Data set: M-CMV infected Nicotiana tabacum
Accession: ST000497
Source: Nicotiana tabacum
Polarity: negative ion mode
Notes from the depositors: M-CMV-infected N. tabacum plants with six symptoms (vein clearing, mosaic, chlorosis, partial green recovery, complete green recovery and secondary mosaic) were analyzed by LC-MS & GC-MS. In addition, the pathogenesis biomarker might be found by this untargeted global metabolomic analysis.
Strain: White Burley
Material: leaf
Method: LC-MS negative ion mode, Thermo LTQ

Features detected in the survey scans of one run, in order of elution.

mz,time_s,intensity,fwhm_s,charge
611.0,332,5.2e3,4,-
953.8,332,4.7e3,10,-
655.9,332,4.2e3,5,-
356.2,332,4.1e3,3,-
694.1,332,3.7e3,4,-
393.8,332,3.3e3,3,-
111.1,332,3.0e3,16,-
682.8,332,2.6e3,4,-
358.4,332,2.3e3,7,-
479.6,332,2.2e3,8,-
778.6,332,1.8e3,6,-
865.6,332,1.7e3,4,-
471.5,332,1.6e3,5,-
734.9,332,1.5e3,2,-
613.2,332,1.3e3,4,-
980.0,332,1.2e3,3,-
392.4,332,4.7e3,6,-
699.6,332,2.7e3,2,-
811.8,332,2.4e3,5,-
85.0,332,2.3e3,53,-
523.4,332,2.2e3,3,-
641.6,332,2.1e3,3,-
408.6,332,2.0e3,3,-
856.5,332,1.9e3,5,-
978.3,332,1.5e3,3,-
425.5,332,1.3e3,7,-
680.7,333,4.7e3,10,1
172.3,333,3.6e3,6,-
317.1,333,2.8e3,3,-
368.6,333,2.6e3,8,-
702.8,333,2.1e3,6,-
625.9,333,1.5e3,3,-
154.1,333,1.3e3,5,-
697.5,333,4.6e3,5,1
409.5,333,4.1e3,7,-
521.6,333,3.3e3,11,-
792.8,333,2.9e3,3,-
504.6,333,2.6e3,3,-
714.9,333,2.4e3,8,-
132.2,333,2.3e3,7,-
